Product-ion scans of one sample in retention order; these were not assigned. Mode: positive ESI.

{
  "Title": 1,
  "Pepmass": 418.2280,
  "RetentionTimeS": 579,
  "msms": [[377.1827,100],[267.1815,59],[309.1247,52],[133.0875,46],[381.1857,46],[288.9785,40],[377.1978,36],[401.2224,29],[123.1164,28],[124.0828,28],[241.2005,26],[80.0547,25],[166.1266,25],[245.1166,25],[262.0885,25],[163.0929,24],[286.1885,23],[323.3292,23]]
}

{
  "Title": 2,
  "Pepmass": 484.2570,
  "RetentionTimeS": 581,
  "msms": [[133.0896,100],[396.1995,95],[484.2592,75],[89.0614,73],[462.2579,73],[319.1946,65],[287.1614,62],[440.2552,59],[368.1849,54],[225.0409,53],[371.1586,53],[454.7782,51],[133.9855,49],[124.0889,48],[260.1433,48],[207.1774,47],[189.0488,39],[133.0958,39]]
}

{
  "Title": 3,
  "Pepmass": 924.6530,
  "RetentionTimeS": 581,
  "msms": [[924.6437,100],[908.6187,11],[907.6351,11],[133.0868,10],[265.1658,8],[907.6072,7],[273.2526,5],[87.0526,4],[709.2882,4],[133.0945,4],[343.2427,4],[117.0973,3],[903.4639,3],[273.2398,3],[353.2233,3],[767.4818,3],[229.2175,2],[618.3817,2]]
}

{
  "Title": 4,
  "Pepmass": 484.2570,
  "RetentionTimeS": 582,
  "msms": [[462.2708,100],[89.0581,75],[133.0899,47],[454.2785,45],[102.0739,39],[124.0800,37],[436.2589,34],[117.0954,32],[260.1844,30],[357.1553,30],[89.0631,29],[133.0817,29],[427.2222,28],[281.1368,26],[347.1790,26],[203.0280,25],[402.6687,21],[87.0497,20]]
}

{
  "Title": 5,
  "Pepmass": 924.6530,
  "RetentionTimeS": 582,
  "msms": [[924.6481,100],[907.6299,10],[908.6445,8],[177.1068,6],[131.0690,5],[267.1956,4],[87.0484,4],[908.6179,4],[909.6278,3],[222.1556,3],[767.4626,3],[177.1179,3],[117.0896,3],[310.1980,3],[309.1924,2],[221.1443,2],[229.2198,2],[287.2562,2]]
}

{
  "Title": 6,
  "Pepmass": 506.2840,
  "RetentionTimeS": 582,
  "msms": [[89.0620,100],[133.0870,99],[424.1436,79],[177.1091,63],[259.0464,45],[423.1595,41],[155.0996,36],[349.2867,33],[168.1055,32],[484.2899,31],[426.1411,31],[134.9817,30],[251.1297,30],[496.5710,29],[221.1349,28],[146.0952,27],[425.1504,26],[230.0129,26]]
}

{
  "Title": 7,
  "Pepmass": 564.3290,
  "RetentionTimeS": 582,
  "msms": [[328.1366,100],[529.3514,86],[521.3383,68],[288.1143,67],[424.2437,67],[447.3798,61],[496.1349,47],[89.0576,45],[383.2188,45],[544.9813,44],[316.1611,37]]
}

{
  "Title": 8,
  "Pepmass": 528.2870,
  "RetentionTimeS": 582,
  "msms": [[133.0871,100],[207.0845,58],[365.1470,56],[89.0580,50],[484.2709,46],[506.2850,44],[102.0631,35],[369.2517,35],[506.2993,33],[431.3306,31],[498.8150,30],[89.0663,27],[157.0427,27],[440.2485,27],[173.1352,26],[259.0899,26],[265.1010,25],[360.1342,25]]
}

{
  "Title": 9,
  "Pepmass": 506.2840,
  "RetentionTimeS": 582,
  "msms": [[133.0863,100],[124.0806,53],[277.0843,48],[80.0611,47],[177.1073,45],[102.0711,36],[135.9832,28],[177.1207,28],[217.0204,24],[424.1762,24],[321.0807,21],[146.1045,20],[121.1020,18],[261.0835,18],[361.1593,17],[383.2695,17],[407.7917,17],[155.0969,16]]
}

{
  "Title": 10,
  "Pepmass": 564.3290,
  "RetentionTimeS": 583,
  "msms": [[133.0923,100],[124.0806,97],[178.1221,95],[546.4843,88],[89.0640,85],[399.2327,65],[471.3030,64],[371.1506,62],[151.1222,61]]
}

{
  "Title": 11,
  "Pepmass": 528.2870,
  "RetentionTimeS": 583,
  "msms": [[177.1102,100],[133.0829,94],[343.2284,89],[91.0675,81],[133.0898,71],[89.0583,65],[136.0852,63],[113.0578,54],[221.1418,46],[89.0651,45],[131.0908,42],[237.0795,36],[338.2693,31],[383.1204,30],[296.1003,29],[320.2291,27],[484.2790,26],[124.0787,25]]
}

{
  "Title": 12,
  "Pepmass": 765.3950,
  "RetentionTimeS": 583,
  "msms": [[405.1880,100],[289.1024,73],[725.3635,17],[406.1900,9],[303.1183,7],[383.2013,6],[617.2443,5],[691.3024,5],[290.0981,5],[257.0476,4],[331.1256,3],[765.4028,3],[691.3367,3],[384.2031,3],[575.2355,3],[663.2485,2],[331.1000,2],[332.1054,2]]
}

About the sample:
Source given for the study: cover crops
Preparation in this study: Root exudates analyzed by UPLC coupled to Xevo G2-XS Q-TOF mass spectrometer in fast DDA mode.
This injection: material: root exudate
Data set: CoverCrop RootExudates LCMS/MS DDA
